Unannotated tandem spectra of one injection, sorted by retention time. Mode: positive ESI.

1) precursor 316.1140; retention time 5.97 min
- Major [>20%]: 78.0348 94.9987 119.9683 126.9526 128.0125 144.9609 156.0095 177.1114 180.9757 198.9754 200.1000 201.0225 204.0896 216.9876 234.9916 238.1266 273.8906 316.1120

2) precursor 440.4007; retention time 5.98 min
- Minor [<20%]: 285.2786 300.2858 341.3231 384.3474 440.4042
- Major [>20%]: 102.0910 283.2616 284.2664 340.3195

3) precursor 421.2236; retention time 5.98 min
- Minor [<20%]: 204.1178 248.0783
- Major [>20%]: 123.1148 136.9384 141.0852 146.9801 161.9468 162.9336 203.0529 221.0552 260.0699 308.7573 316.8465 321.1389 321.1447 333.1826 379.0113 419.1857

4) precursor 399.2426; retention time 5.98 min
- Major [>20%]: 98.9837 102.0888 125.0003 145.0490 175.1460 185.1253 194.8889 201.0639 228.1918 242.1081 243.1498 263.0894 292.9947 314.1808 321.1396 340.3620 373.1559 396.1812

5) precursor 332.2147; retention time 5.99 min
- Minor [<20%]: 48.9102 92.0613 178.0661 201.2304 202.1236 244.1755 245.1734 297.1831
- Major [>20%]: 229.1422 230.1602 256.1689 270.1857 271.1907 286.2172 287.2130 314.2087 315.2142 316.2127

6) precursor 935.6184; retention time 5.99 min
- Minor [<20%]: 146.9806 203.0406 221.0567 304.0504 311.0628 321.1417 375.3969 377.2155 407.3436 420.1900 423.2308 537.3864 537.4255 538.3934 712.1738
- Major [>20%]: 419.1791 421.2297 422.2347

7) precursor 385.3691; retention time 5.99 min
- Minor [<20%]: 74.0157 91.0519 130.0766 142.0016 157.1026 267.0785 281.0383 286.9651 297.2826 317.9813 338.2078 352.1519
- Major [>20%]: 119.0760 217.1529 324.2514 324.3222 325.3312 326.3263

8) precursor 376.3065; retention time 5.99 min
- Major [>20%]: 102.0904 123.1199 145.0482 160.0776 163.0861 181.1148 187.1483 213.0603 233.0187 282.0469 299.0491 302.2034 303.1972 306.6903 311.3003 324.2097 368.3414 370.3684

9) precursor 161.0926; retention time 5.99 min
- Major [>20%]: 68.0747 103.0493 104.0874 105.0720 114.0904 115.0543 117.0717 121.0648 125.0370 128.0624 131.0465 133.1042 134.1118 135.0840 145.0630 146.0712 147.0779 161.0961

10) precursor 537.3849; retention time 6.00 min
- Minor [<20%]: 186.0364 187.1130 234.9857 238.9996 245.0873 249.0198 253.0183 260.9180 282.1071 287.1443 332.8159 356.7461 369.1997 369.8338 465.1896 474.0273 510.5694
- Major [>20%]: 537.3921

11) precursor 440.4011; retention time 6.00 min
- Minor [<20%]: 64.0629 85.9851 95.0433 102.0887 168.0003 184.1640 239.2304 283.1512 285.2664 300.2880 301.2926 366.3320 422.3899
- Major [>20%]: 283.2635 284.2640 340.3186 341.3229 440.4050

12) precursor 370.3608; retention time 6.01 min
- Minor [<20%]: 62.0227 67.0994 89.0423 101.1138 121.0564 134.1004 139.1533 143.1610 144.1663 146.1105 196.1107 205.1116 212.1053 291.9464 361.0182
- Major [>20%]: 100.1119 142.1581 202.1792

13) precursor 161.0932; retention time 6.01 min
- Minor [<20%]: 93.0724 117.0709 146.1081
- Major [>20%]: 101.9160 103.0532 105.0696 115.0544 118.0726 121.0637 128.0615 131.0494 133.0988 143.0948 145.0633 146.0705 147.0793 155.0620 161.0950

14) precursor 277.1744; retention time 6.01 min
- Minor [<20%]: 78.8863 106.8716 131.0867 184.1112 217.1587 221.1088 235.1352
- Major [>20%]: 105.0681 116.0628 129.0666 133.1010 135.1187 159.0783 159.1180 160.0867 179.1050 235.1664 248.0627

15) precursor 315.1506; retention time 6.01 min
- Major [>20%]: 126.9651 128.0619 141.0309 147.0045 150.9155 159.0320 166.9957 180.9837 201.0753 216.1335 216.8627 216.9824 234.9968 237.0479 259.0823 275.0974 277.0884 286.0927

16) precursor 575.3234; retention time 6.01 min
- Major [>20%]: 146.1129 175.1250 214.1716 222.0165 232.9915 240.9575 240.9822 264.9134 271.3371 299.1588 300.1627 315.1538 356.0510 409.1430 422.8909 535.2868 562.3336 573.3799

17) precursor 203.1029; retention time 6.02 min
- Major [>20%]: 56.9892 103.0491 107.0511 113.8397 115.0535 120.0533 121.0681 128.0672 131.0491 131.0888 133.0999 141.0721 143.0874 145.0651 146.0694 147.0729 161.0938 191.0458

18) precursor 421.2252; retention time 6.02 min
- Major [>20%]: 105.0665 116.1062 125.9892 178.9491 181.0854 189.1304 191.1009 235.1688 277.0766 288.9817 303.8909 331.2156 332.1191 349.1294 363.2074 394.0133 419.1799 421.2293

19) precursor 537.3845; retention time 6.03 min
- Major [>20%]: 162.9718 198.0163 202.9877 234.9944 237.9208 239.9699 251.1507 252.1485 256.1783 318.2761 368.2738 369.2080 400.1053 404.1885 414.8296 434.3670 473.2000 531.1208

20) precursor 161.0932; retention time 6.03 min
- Minor [<20%]: 68.0156 90.8659 115.0577
- Major [>20%]: 89.9575 103.0536 116.0569 121.0641 128.0598 131.0476 132.0569 145.0659 146.0728 147.1011 155.0637

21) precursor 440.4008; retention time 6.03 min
- Minor [<20%]: 93.9964 109.0948 110.1495 123.1196 126.9181 183.0056 225.1474 260.0989 284.0227 284.2621 335.1148 366.3309 385.1703 440.4039
- Major [>20%]: 102.0917 283.2623 340.3159 341.3164

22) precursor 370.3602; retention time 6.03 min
- Minor [<20%]: 142.1797 175.1461 238.0744 257.0934 297.1455
- Major [>20%]: 100.1083 101.9501 142.1578 156.0965 160.0804 169.0158 177.1113 179.0370 207.0603 228.0777 261.1303 321.7119 324.3091

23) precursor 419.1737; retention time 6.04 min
- Major [>20%]: 146.9876 204.1834 213.1650 224.0646 226.1370 236.9854 268.1463 271.1077 276.8003 283.2617 285.1049 300.8625 309.2193 315.8484 317.1479 359.2015 416.2497 419.1768

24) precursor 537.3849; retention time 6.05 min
- Minor [<20%]: 137.1250 150.9765 162.9747 216.9844 236.9989 238.9933 268.7791 294.0347 320.9125 369.1993 370.2076 385.1742 386.1834 398.3750 403.2004 419.3739 467.2307
- Major [>20%]: 537.3923

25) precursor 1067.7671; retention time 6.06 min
- Minor [<20%]: 238.8302 313.0880 314.1857 315.1234 396.6567 420.7568 496.7933 553.7946 693.0492 828.3260
- Major [>20%]: 256.9082 313.1815 537.3865 538.3994 553.3843 554.3864 555.3658 555.4036

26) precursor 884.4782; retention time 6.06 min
- Minor [<20%]: 226.9487 241.7489 365.1291 372.8905 373.1635 376.3924 385.1934 404.7966 455.7971 490.5710 539.3895 540.3950 554.8068 585.0724 616.3888 622.2832
- Major [>20%]: 537.3918 538.3954

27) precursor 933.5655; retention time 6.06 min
- Minor [<20%]: 303.3219 385.8265 400.4872 417.2652 422.1501 422.1910 465.8292 540.4010
- Major [>20%]: 58.0504 359.9070 368.9065 419.1875 420.1959 424.2548 450.8179 537.3964 688.7958 749.3826

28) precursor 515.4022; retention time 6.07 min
- Minor [<20%]: 47.9434 59.9584 77.9732 88.8658 105.9825 116.0226 117.0238 133.0328 144.0175 161.0296 162.0329 187.0667 191.2329 315.1638 340.3108
- Major [>20%]: 105.0000 115.0205 143.0155

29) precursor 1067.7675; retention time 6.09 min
- Minor [<20%]: 263.2024 271.7798 274.7373 371.4354 388.8782 441.2258 472.1829 489.2887 538.3976 555.7075 556.3887
- Major [>20%]: 313.1787 314.1815 315.1800 537.3914 553.3801 554.3362 554.3899

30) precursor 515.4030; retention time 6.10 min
- Minor [<20%]: 137.0972 144.0185 172.8828 202.1209 243.1375 266.1849 277.8542 283.2684 305.2108 327.8708 357.1598 381.2078
- Major [>20%]: 89.0029 105.0003 115.0208 133.0333 143.0164 145.0107

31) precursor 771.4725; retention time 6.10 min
- Major [>20%]: 141.0593 214.9179 243.1169 287.1322 288.9073 370.2014 426.8459 435.2260 477.1612 507.2757 535.6830 535.9133 537.3997 579.9998 616.3348 623.3814 685.3916 716.1848

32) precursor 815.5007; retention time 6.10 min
- Minor [<20%]: 132.0729 241.8853 292.7360 295.2341 304.0540 324.1476 325.6508 342.2574 353.1201 551.1284 556.3365 683.3431 735.4185 782.8434
- Major [>20%]: 537.3929 538.3911 539.3946 815.5094

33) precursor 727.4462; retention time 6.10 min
- Minor [<20%]: 131.9722 137.0878 146.9707 187.0967 188.1408 244.1254 271.1542 280.9917 350.1976 351.1779 402.1702 403.1527 419.2356 459.2246 479.2353 490.1042 602.3353
- Major [>20%]: 727.4565

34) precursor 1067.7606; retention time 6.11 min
- Minor [<20%]: 95.0472 183.0918 262.9797 314.1800 316.1774 416.2821 442.8286 526.8655 538.4061 549.3915 577.9405 614.5720
- Major [>20%]: 313.1769 537.3937 553.3889 554.3785 555.3757 556.3583

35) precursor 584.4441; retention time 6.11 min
- Major [>20%]: 283.1478 283.2597 284.2630 301.1526 313.2221 317.1833 320.9234 340.3125 340.3434 341.3338 386.1826 387.1806 445.8536 502.3634 519.1230 530.3067 555.4214 558.5970

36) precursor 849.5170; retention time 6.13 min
- Minor [<20%]: 182.9947 277.1413 335.1224 336.1327 362.0247 500.4512 539.3947 540.3984 675.9843
- Major [>20%]: 537.3935 538.3967

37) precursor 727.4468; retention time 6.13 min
- Minor [<20%]: 142.0372 146.9996 156.0864 170.0860 214.1150 217.1500 243.1149 246.0918 271.1403 419.1871 435.2092 463.2242 487.5956 489.3640 567.3428 629.9531 641.3471
- Major [>20%]: 727.4564

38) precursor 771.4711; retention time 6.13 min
- Major [>20%]: 115.0320 199.1044 252.9929 257.2657 289.2185 315.1765 329.0285 385.1740 402.9247 419.1946 426.2825 537.4008 538.3956 552.3062 555.4165 588.3895 605.8839 638.1876

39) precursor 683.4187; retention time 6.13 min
- Major [>20%]: 133.0628 171.0687 187.0830 200.1055 209.1073 227.1287 230.1020 243.1095 259.1206 271.1328 279.0465 297.0596 331.1766 353.1274 355.1276 480.0654 567.3286 597.3136

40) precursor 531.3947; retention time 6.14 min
- Major [>20%]: 68.0500 105.0010 115.0214 123.1170 143.0149 144.0201 144.9655 145.0154 216.9811 225.1592 234.9948 240.0962 270.9994 275.2261 301.1490 379.0229 385.1650 388.3877

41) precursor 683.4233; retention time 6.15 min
- Major [>20%]: 121.0607 142.0609 143.9030 156.0764 199.0994 205.0743 213.1096 257.1283 271.1511 304.8629 310.1367 332.1841 376.2186 405.1631 419.2189 537.3884 557.3130 597.3239

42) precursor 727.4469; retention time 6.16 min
- Minor [<20%]: 217.0619 221.0298 267.0947 271.1521 282.8793 296.1888 301.1384 302.1617 316.8535 347.1497 375.1924 387.1881 444.9921 479.2369 507.2553 571.3509 641.3641
- Major [>20%]: 727.4568

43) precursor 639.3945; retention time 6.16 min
- Major [>20%]: 147.0744 155.0677 186.0145 199.0909 200.1055 216.0878 235.0632 261.0432 279.0507 297.0640 347.1572 361.1885 375.2051 381.1142 392.4540 505.2132 553.2978 569.3143

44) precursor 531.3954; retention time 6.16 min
- Major [>20%]: 77.0584 103.0503 104.9995 123.1169 143.0149 144.9579 166.0504 187.1019 207.2319 234.9810 253.0023 254.9086 301.1365 322.1938 361.0331 362.2821 403.1759 529.3854

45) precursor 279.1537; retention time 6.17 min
- Minor [<20%]: 121.0273 150.0266
- Major [>20%]: 149.0230

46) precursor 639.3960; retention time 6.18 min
- Major [>20%]: 111.0404 115.0469 127.0383 171.0629 199.0946 215.0959 216.9790 241.9748 244.1240 271.1480 281.0615 287.1493 375.1991 419.2173 513.2555 553.2904 554.3093 567.3312

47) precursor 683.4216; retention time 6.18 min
- Minor [<20%]: 123.1125 141.0497 168.1524 184.1083 186.0878 201.0724 228.9380 243.1116 267.2085 288.1564 340.3127 434.2918 520.3839 537.3773 595.1872 597.3234 615.6278
- Major [>20%]: 683.4296

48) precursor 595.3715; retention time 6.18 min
- Minor [<20%]: 127.0359 154.9346 171.0560 199.0734 200.1046 214.1277 243.1145 251.0306 259.1115 287.1438 360.8477 375.2078 385.1753 509.2707 509.3208 510.2787 538.3975
- Major [>20%]: 595.3792

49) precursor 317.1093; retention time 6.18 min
- Major [>20%]: 104.0588 105.0460 107.0541 110.9771 110.9928 126.9505 127.0054 129.0231 144.9631 162.0886 163.0224 165.9888 198.9756 199.1127 211.0949 216.9862 217.9954 234.9938

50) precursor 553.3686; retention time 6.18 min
- Minor [<20%]: 142.0514 156.0789 170.9983 183.0916 192.0125 201.0102 232.9791 245.0777 247.7585 263.1990 287.1474 302.1464 313.1792 321.1727 403.1583 465.2589 551.4336
- Major [>20%]: 551.3552

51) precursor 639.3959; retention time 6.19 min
- Major [>20%]: 114.0903 125.0635 170.0827 171.0815 184.1001 186.0795 213.1108 225.1530 227.1211 235.0573 259.1075 301.0589 403.1858 414.7357 553.2925 554.2905 586.2761 634.2810

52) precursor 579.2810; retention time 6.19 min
- Minor [<20%]: 131.9995 149.0432 170.9956 196.9391 205.0087 215.2153 220.9883 240.9574 242.9634 253.0718 263.1278 293.7274 302.1416 303.1495 403.1920 542.9437 577.3677
- Major [>20%]: 301.1396

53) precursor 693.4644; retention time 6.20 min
- Minor [<20%]: 104.0630 240.8985 241.0900 301.1383 336.9458 337.8671 385.1657 403.1761 403.2160 404.1878 408.0022 410.9625 413.2746 515.1934 518.4648 586.8304 647.1836
- Major [>20%]: 693.4710

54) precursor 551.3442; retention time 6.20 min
- Minor [<20%]: 141.9517 156.0216 156.0720 182.0265 202.0810 214.1218 218.0776 225.1709 313.1845 331.1634 390.0954 418.2534 425.2133 465.2445 466.2458 467.3077 494.2851
- Major [>20%]: 551.3523

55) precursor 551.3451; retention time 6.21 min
- Minor [<20%]: 111.0426 115.9625 127.0318 141.0514 155.0702 156.0757 171.0607 185.0711 186.0854 199.0924 227.1208 287.1431 303.1377 313.1754 425.2141 426.2110 465.2451
- Major [>20%]: 551.3516

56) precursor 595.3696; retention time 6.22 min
- Minor [<20%]: 111.0481 157.8244 171.0608 171.0816 184.1065 186.0906 243.1077 384.3501 398.0294 424.9519 469.2403 509.2796 509.3330 510.2691 537.3877 570.7850 575.2827
- Major [>20%]: 595.3770

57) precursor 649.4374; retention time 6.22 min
- Minor [<20%]: 144.9675 198.9780 235.0038 249.1327 255.1088 348.1815 356.9978 357.1370 385.7287 409.1531 474.4821 481.2483 537.3980 538.3849 563.0886 596.0957 629.3985
- Major [>20%]: 649.4462

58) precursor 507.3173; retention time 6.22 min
- Major [>20%]: 127.0301 144.0367 155.0656 156.0690 184.1066 188.0697 242.1669 265.1887 270.0990 287.1472 301.7467 381.1065 386.1745 418.8075 421.2051 443.2472 452.2050 467.9106

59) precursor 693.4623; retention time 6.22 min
- Minor [<20%]: 182.0938 183.1724 201.9397 216.9915 217.9896 254.0767 259.1558 288.9138 290.2178 353.8683 385.1973 509.2746 512.0858 537.3929 574.7863 599.3365 691.3159
- Major [>20%]: 693.4727

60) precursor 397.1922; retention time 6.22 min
- Major [>20%]: 91.0582 99.0429 103.9473 107.0860 117.0711 119.0835 122.0965 133.0623 135.0817 157.0776 157.0976 175.0142 176.8755 178.9223 199.1071 256.9528 296.1271 327.1321

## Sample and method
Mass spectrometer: maXis
Study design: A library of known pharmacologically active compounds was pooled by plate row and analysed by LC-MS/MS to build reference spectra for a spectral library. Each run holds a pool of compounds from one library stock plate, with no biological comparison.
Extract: methanol
Run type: standard
Dose: 10 µM
Data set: NIH Pharmacologically Active Library
